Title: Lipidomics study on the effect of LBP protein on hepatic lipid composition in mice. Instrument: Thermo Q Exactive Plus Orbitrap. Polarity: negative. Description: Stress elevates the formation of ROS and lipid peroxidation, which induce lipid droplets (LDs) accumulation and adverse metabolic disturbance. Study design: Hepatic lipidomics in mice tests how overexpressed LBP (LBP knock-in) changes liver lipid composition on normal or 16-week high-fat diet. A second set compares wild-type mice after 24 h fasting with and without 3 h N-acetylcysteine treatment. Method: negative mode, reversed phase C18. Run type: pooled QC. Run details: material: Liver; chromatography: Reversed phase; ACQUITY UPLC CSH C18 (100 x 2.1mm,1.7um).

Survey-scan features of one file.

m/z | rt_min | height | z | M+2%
307.8960 | 19.69 | 8.5e4 | - | -
505.3295 | 19.71 | 3.1e5 | - | -
207.8351 | 19.71 | 2.8e5 | - | -
219.8899 | 19.71 | 1.5e5 | - | -
263.8877 | 19.71 | 9.3e4 | - | -
459.3242 | 19.73 | 2.9e5 | 1 | -
205.8380 | 19.73 | 2.4e5 | - | -
745.4804 | 19.73 | 1.8e5 | - | -
217.8637 | 19.73 | 1.6e5 | - | -
594.9604 | 19.73 | 9.5e4 | - | -
209.8320 | 19.73 | 8.5e4 | - | -
267.1420 | 19.76 | 1.3e5 | - | -
317.0797 | 19.76 | 1.1e5 | - | -
354.9118 | 19.76 | 7.1e4 | - | -
401.1203 | 19.80 | 1.0e5 | - | -
225.8955 | 19.83 | 2.7e5 | - | -
231.9161 | 19.83 | 1.7e5 | - | -
235.9243 | 19.85 | 9.0e5 | - | -
229.9188 | 19.90 | 2.8e5 | - | -
502.1348 | 19.92 | 2.6e5 | 1 | 77
215.8667 | 19.92 | 2.2e5 | - | -
227.8925 | 19.94 | 8.9e4 | - | -
233.9286 | 19.94 | 8.6e4 | - | -
333.1332 | 19.96 | 3.0e5 | - | -
323.1044 | 19.96 | 1.9e5 | 1 | -
321.8541 | 19.96 | 1.2e5 | - | -
221.8870 | 19.99 | 1.3e5 | - | -
298.8528 | 20.06 | 1.7e5 | - | -
506.3327 | 20.06 | 1.0e5 | - | -
213.0135 | 20.08 | 9.1e4 | - | -
313.8637 | 20.10 | 1.9e5 | - | -
375.7116 | 20.10 | 1.5e5 | - | -
544.1812 | 20.10 | 1.2e5 | 1 | -
699.4739 | 20.10 | 1.2e5 | - | -
325.1013 | 20.10 | 7.7e4 | - | -
204.9387 | 20.13 | 1.2e5 | - | -
208.9529 | 20.13 | 9.4e4 | - | -
512.1633 | 20.15 | 1.4e5 | - | -
381.8235 | 20.22 | 8.7e4 | - | -
289.8886 | 20.22 | 7.3e4 | - | -
500.8238 | 20.24 | 1.1e5 | - | -
377.7083 | 20.24 | 8.6e4 | - | -
694.9533 | 20.24 | 7.9e4 | - | -
359.8729 | 20.26 | 8.9e4 | - | -
357.8756 | 20.29 | 2.5e5 | - | -
377.0834 | 20.29 | 2.2e5 | 1 | 31
425.8627 | 20.31 | 1.7e5 | - | -
208.0634 | 20.31 | 1.7e5 | - | -
390.8675 | 20.31 | 1.5e5 | 1 | -
429.8571 | 20.31 | 9.9e4 | - | -
271.9194 | 20.31 | 8.2e4 | - | -
298.8854 | 20.33 | 1.0e5 | - | -
229.8726 | 20.33 | 8.4e4 | - | -
371.8986 | 20.35 | 2.3e5 | - | -
493.8499 | 20.35 | 1.6e5 | - | -
296.8884 | 20.35 | 1.4e5 | - | -
364.8755 | 20.35 | 1.0e5 | - | -
502.8467 | 20.35 | 8.7e4 | - | -
366.8723 | 20.35 | 7.5e4 | - | -
299.9171 | 20.38 | 4.4e5 | 1 | -
432.8626 | 20.38 | 1.3e5 | - | -
341.1068 | 20.38 | 1.3e5 | - | -
398.8523 | 20.38 | 1.1e5 | - | -
434.8595 | 20.38 | 7.7e4 | - | -
570.8344 | 20.38 | 7.1e4 | - | -
308.9142 | 20.40 | 1.7e5 | - | -
500.8497 | 20.40 | 1.6e5 | - | -
240.9270 | 20.40 | 1.2e5 | - | -
568.8371 | 20.40 | 1.2e5 | - | -
561.8375 | 20.40 | 1.1e5 | - | -
458.8644 | 20.40 | 9.0e4 | - | -
394.8504 | 20.40 | 7.9e4 | - | -
772.7977 | 20.40 | 7.7e4 | - | -
469.1072 | 20.40 | 7.1e4 | - | -
367.9042 | 20.42 | 9.5e5 | 1 | 5
435.8913 | 20.42 | 6.3e5 | 1 | 7
442.8914 | 20.42 | 6.1e5 | - | -
306.9171 | 20.42 | 5.4e5 | - | -
374.9042 | 20.42 | 5.1e5 | - | -
387.1121 | 20.42 | 3.8e5 | 1 | -
238.9300 | 20.42 | 3.1e5 | - | -
402.8825 | 20.42 | 3.1e5 | - | -
376.9009 | 20.42 | 1.5e5 | - | -
523.0862 | 20.42 | 1.3e5 | - | -
406.8780 | 20.42 | 1.1e5 | - | -
636.8244 | 20.42 | 1.0e5 | - | -
526.8509 | 20.42 | 9.8e4 | - | -
334.8954 | 20.42 | 9.6e4 | - | -
392.8537 | 20.42 | 9.5e4 | - | -
629.8250 | 20.42 | 9.3e4 | - | -
412.8498 | 20.42 | 9.3e4 | - | -
362.7342 | 20.42 | 7.3e4 | - | -
765.7985 | 20.42 | 7.2e4 | - | -
620.8057 | 20.42 | 7.1e4 | - | -
588.6879 | 20.45 | 4.9e5 | - | -
439.8858 | 20.45 | 3.5e5 | - | -
587.6871 | 20.45 | 2.6e5 | - | -
586.6858 | 20.45 | 2.5e5 | - | -
404.8793 | 20.45 | 1.5e5 | - | -
594.8408 | 20.45 | 1.2e5 | - | -
466.8391 | 20.45 | 1.0e5 | - | -
469.0183 | 20.45 | 9.4e4 | - | -
470.8696 | 20.45 | 9.0e4 | - | -
704.8112 | 20.45 | 8.8e4 | - | -
455.0992 | 20.47 | 2.4e5 | - | -
444.8880 | 20.47 | 1.9e5 | - | -
443.8629 | 20.47 | 7.5e4 | - | -
510.8784 | 20.49 | 6.7e5 | 1 | 30
571.8660 | 20.49 | 3.4e5 | 1 | -
401.9231 | 20.49 | 1.3e5 | - | -
537.8989 | 20.49 | 1.2e5 | - | -
333.9361 | 20.49 | 1.0e5 | - | -
602.8144 | 20.49 | 8.9e4 | - | -
578.8662 | 20.52 | 6.2e5 | 1 | 38
503.8786 | 20.52 | 5.8e5 | 1 | 9
646.8533 | 20.52 | 4.6e5 | 1 | -
507.8727 | 20.52 | 2.4e5 | - | -
643.8478 | 20.52 | 1.5e5 | - | -
716.8388 | 20.52 | 1.4e5 | - | -
534.8262 | 20.52 | 1.1e5 | - | -
673.8669 | 20.52 | 9.4e4 | - | -
670.8016 | 20.52 | 7.4e4 | - | -
707.8403 | 20.54 | 2.2e5 | - | -
575.8607 | 20.54 | 1.8e5 | - | -
775.8278 | 20.54 | 1.4e5 | - | -
711.8347 | 20.54 | 1.4e5 | - | -
714.8402 | 20.56 | 4.2e5 | - | -
639.8533 | 20.56 | 2.6e5 | - | -
469.9114 | 20.56 | 1.4e5 | - | -
986.7884 | 20.56 | 1.2e5 | - | -
605.8869 | 20.56 | 1.2e5 | - | -
611.8587 | 20.56 | 9.7e4 | - | -
779.8218 | 20.56 | 9.4e4 | - | -
852.8139 | 20.56 | 7.9e4 | - | -
918.8020 | 20.58 | 1.5e5 | - | -
543.8711 | 20.58 | 1.1e5 | - | -
766.8510 | 20.58 | 9.8e4 | - | -
719.8550 | 20.58 | 9.7e4 | 1 | -
690.8753 | 20.58 | 9.6e4 | - | -
815.8203 | 20.58 | 8.3e4 | - | -
860.8435 | 20.61 | 7.6e5 | 1 | -
468.8938 | 20.61 | 5.7e5 | 1 | 9
928.8312 | 20.61 | 4.3e5 | 1 | -
808.8303 | 20.61 | 3.8e5 | 1 | 16
782.8274 | 20.61 | 3.0e5 | 1 | 35
876.8182 | 20.61 | 2.6e5 | 1 | -
850.8147 | 20.61 | 2.0e5 | - | -
730.8204 | 20.61 | 1.9e5 | - | -
648.8506 | 20.61 | 1.5e5 | - | -
934.7842 | 20.61 | 1.5e5 | - | -
1064.8063 | 20.61 | 1.5e5 | - | -
990.8005 | 20.61 | 1.1e5 | - | -
747.8328 | 20.61 | 1.0e5 | 1 | -
828.8248 | 20.61 | 9.8e4 | 1 | 44
847.8088 | 20.61 | 9.7e4 | - | -
651.8685 | 20.61 | 8.2e4 | - | -
834.8396 | 20.61 | 7.6e4 | - | -
1132.7930 | 20.61 | 7.5e4 | - | -
844.7994 | 20.61 | 7.4e4 | - | -
1054.7781 | 20.61 | 7.2e4 | - | -
536.8809 | 20.63 | 7.3e5 | 1 | -
740.8432 | 20.63 | 5.1e5 | 1 | -
786.8389 | 20.63 | 3.3e5 | 1 | -
498.9128 | 20.63 | 2.4e5 | - | -
458.8775 | 20.63 | 1.9e5 | - | -
944.8047 | 20.63 | 1.8e5 | 1 | -
922.8140 | 20.63 | 1.6e5 | 1 | -
475.8837 | 20.63 | 1.2e5 | - | -
758.8629 | 20.63 | 1.0e5 | - | -
843.8153 | 20.63 | 9.7e4 | - | -
679.8455 | 20.63 | 9.3e4 | - | -
1080.7796 | 20.63 | 9.3e4 | - | -
1006.7755 | 20.63 | 8.2e4 | - | -
826.8506 | 20.63 | 8.1e4 | - | -
1070.7564 | 20.63 | 8.0e4 | - | -
996.8185 | 20.65 | 2.5e5 | 1 | -
866.7966 | 20.65 | 1.6e5 | 1 | -
770.8612 | 20.65 | 1.2e5 | - | -
492.6140 | 20.65 | 9.9e4 | - | -
606.8690 | 20.65 | 7.6e4 | - | -
1074.7602 | 20.65 | 7.4e4 | - | -
604.8688 | 20.68 | 7.7e5 | - | -
521.9100 | 20.68 | 4.1e5 | 1 | -
566.9002 | 20.68 | 2.6e5 | - | -
854.8259 | 20.68 | 2.3e5 | 1 | -
634.8874 | 20.68 | 2.1e5 | - | -
798.8082 | 20.68 | 1.8e5 | 1 | -
526.8650 | 20.68 | 1.6e5 | - | -
454.9245 | 20.68 | 1.5e5 | - | -
938.7871 | 20.68 | 1.3e5 | 1 | -
776.8123 | 20.68 | 1.0e5 | - | -
838.8489 | 20.68 | 9.4e4 | - | -
755.8536 | 20.68 | 7.7e4 | - | -
735.8292 | 20.68 | 7.6e4 | - | -
672.8558 | 20.70 | 5.4e5 | - | -
650.8648 | 20.70 | 5.1e5 | - | -
802.8124 | 20.70 | 2.7e5 | - | -
870.7998 | 20.70 | 2.0e5 | 1 | -
804.5709 | 20.70 | 1.1e5 | - | -
1002.7716 | 20.70 | 1.1e5 | - | -
1012.7926 | 20.70 | 9.6e4 | - | -
756.8185 | 20.70 | 9.3e4 | - | -
724.7971 | 20.70 | 7.1e4 | - | -
826.5571 | 20.70 | 7.1e4 | - | -
760.8378 | 20.72 | 9.5e4 | - | -
742.8471 | 20.72 | 7.8e4 | - | -
882.7723 | 20.72 | 7.3e4 | - | -
912.7870 | 20.72 | 7.3e4 | - | -
514.8901 | 20.74 | 8.6e5 | 1 | -
582.8778 | 20.74 | 6.8e5 | 1 | -
666.8378 | 20.74 | 4.7e5 | 1 | 11
718.8519 | 20.74 | 4.3e5 | - | -
734.8250 | 20.74 | 3.6e5 | - | -
294.9514 | 20.74 | 3.5e5 | - | -
400.9067 | 20.74 | 3.2e5 | - | -
430.9256 | 20.74 | 2.5e5 | - | -
332.9198 | 20.74 | 2.2e5 | - | -
390.8894 | 20.74 | 1.7e5 | - | -
702.8743 | 20.74 | 1.5e5 | 1 | -
662.8339 | 20.74 | 1.5e5 | - | -
363.9403 | 20.74 | 1.2e5 | - | -
708.8241 | 20.74 | 1.1e5 | - | -
620.8426 | 20.74 | 9.6e4 | - | -
688.8301 | 20.74 | 9.5e4 | - | -
624.8646 | 20.74 | 9.4e4 | - | -
404.9270 | 20.74 | 8.6e4 | - | -
364.9355 | 20.74 | 8.0e4 | - | -
588.8209 | 20.74 | 7.8e4 | - | -
848.8074 | 20.74 | 7.8e4 | - | -
552.8553 | 20.74 | 7.3e4 | - | -
538.8805 | 20.74 | 7.3e4 | - | -
682.8116 | 20.77 | 9.8e4 | - | -
780.8211 | 20.77 | 9.4e4 | - | -
598.8508 | 20.79 | 6.1e5 | 1 | 10
530.8628 | 20.79 | 5.6e5 | 1 | 11
640.8361 | 20.79 | 1.1e5 | - | -
692.8511 | 20.79 | 1.1e5 | - | -
316.8728 | 20.79 | 1.0e5 | - | -
750.7993 | 20.79 | 9.2e4 | - | -
572.8487 | 20.79 | 8.4e4 | - | -
796.7955 | 20.79 | 8.0e4 | - | -
818.7869 | 20.79 | 7.4e4 | - | -
462.8758 | 20.81 | 6.3e5 | 1 | 10
393.8915 | 20.81 | 1.1e5 | - | -
724.8059 | 20.81 | 7.4e4 | - | -
326.9013 | 20.84 | 8.7e5 | 1 | -
472.8308 | 20.84 | 5.8e5 | - | -
258.9141 | 20.84 | 4.4e5 | - | -
540.8183 | 20.84 | 2.8e5 | - | -
326.8279 | 20.84 | 2.7e5 | - | -
676.7932 | 20.84 | 1.7e5 | - | -
384.8595 | 20.84 | 1.7e5 | - | -
608.8061 | 20.84 | 1.7e5 | - | -
392.8934 | 20.84 | 1.3e5 | - | -
445.8466 | 20.84 | 1.2e5 | - | -
744.7810 | 20.84 | 9.9e4 | - | -
443.8286 | 20.84 | 8.7e4 | - | -
272.8337 | 20.84 | 7.9e4 | - | -
478.8492 | 20.84 | 7.2e4 | - | -
410.8624 | 20.86 | 1.4e5 | - | -
830.5877 | 20.86 | 1.3e5 | - | -
546.8363 | 20.86 | 8.7e4 | - | -
362.9387 | 20.88 | 6.0e5 | - | -
254.9152 | 20.88 | 2.7e5 | - | -
322.9021 | 20.88 | 2.3e5 | - | -
802.5569 | 20.88 | 2.3e5 | - | -
854.5873 | 20.88 | 1.2e5 | - | -
728.8080 | 20.88 | 1.2e5 | - | -
614.8237 | 20.88 | 1.2e5 | - | -
656.8157 | 20.88 | 8.3e4 | - | -
770.7954 | 20.88 | 7.3e4 | - | -
827.5599 | 20.88 | 7.2e4 | - | -
504.8619 | 20.90 | 9.1e4 | - | -
556.8770 | 20.90 | 8.7e4 | - | -
336.9394 | 20.90 | 7.7e4 | - | -
792.7915 | 20.90 | 7.2e4 | - | -
247.8081 | 20.93 | 2.9e5 | - | -
249.8063 | 20.93 | 1.2e5 | - | -
494.6147 | 20.95 | 1.1e5 | - | -
628.8704 | 20.95 | 7.9e4 | - | -
588.8344 | 20.97 | 7.7e4 | - | -
215.0200 | 21.00 | 1.1e5 | - | -
226.9643 | 21.02 | 3.2e5 | 1 | -
802.5569 | 21.06 | 1.4e5 | - | -
850.5562 | 21.06 | 9.4e4 | - | -
560.8831 | 21.06 | 8.7e4 | - | -
766.5358 | 21.09 | 1.0e5 | - | -
885.5459 | 21.09 | 9.5e4 | 1 | -
804.5718 | 21.18 | 1.2e5 | - | -
826.5565 | 21.18 | 9.5e4 | - | -
803.5598 | 21.18 | 7.9e4 | - | -
215.0200 | 21.66 | 1.1e5 | - | -
214.9985 | 21.84 | 9.7e4 | - | -
215.0196 | 22.18 | 9.7e4 | - | -
718.7900 | 22.51 | 7.3e4 | - | -
802.5568 | 22.76 | 5.5e5 | 1 | -
225.8956 | 22.76 | 4.4e5 | - | -
804.5717 | 22.76 | 3.8e5 | - | -
826.5564 | 22.76 | 3.7e5 | - | -
850.5562 | 22.76 | 3.1e5 | - | -
262.7671 | 22.76 | 2.5e5 | - | -
221.0229 | 22.76 | 2.1e5 | - | -
260.7701 | 22.76 | 2.0e5 | - | -
830.5876 | 22.76 | 2.0e5 | - | -
270.7990 | 22.76 | 1.8e5 | - | -
264.7649 | 22.76 | 1.6e5 | - | -
390.8693 | 22.76 | 1.6e5 | - | -
472.8305 | 22.76 | 1.4e5 | - | -
262.8047 | 22.76 | 1.1e5 | - | -
233.9286 | 22.76 | 1.1e5 | - | -
354.7023 | 22.76 | 1.0e5 | - | -
503.8788 | 22.76 | 8.4e4 | - | -
352.7053 | 22.76 | 7.9e4 | - | -
226.8086 | 22.76 | 7.6e4 | - | -
540.8171 | 22.76 | 7.6e4 | - | -
362.7341 | 22.76 | 7.3e4 | - | -
214.9985 | 23.31 | 7.3e4 | - | -
225.8955 | 23.76 | 1.2e5 | - | -
336.8564 | 23.78 | 2.3e5 | - | -
349.8642 | 23.78 | 8.3e4 | - | -
322.8847 | 23.92 | 8.4e4 | - | -
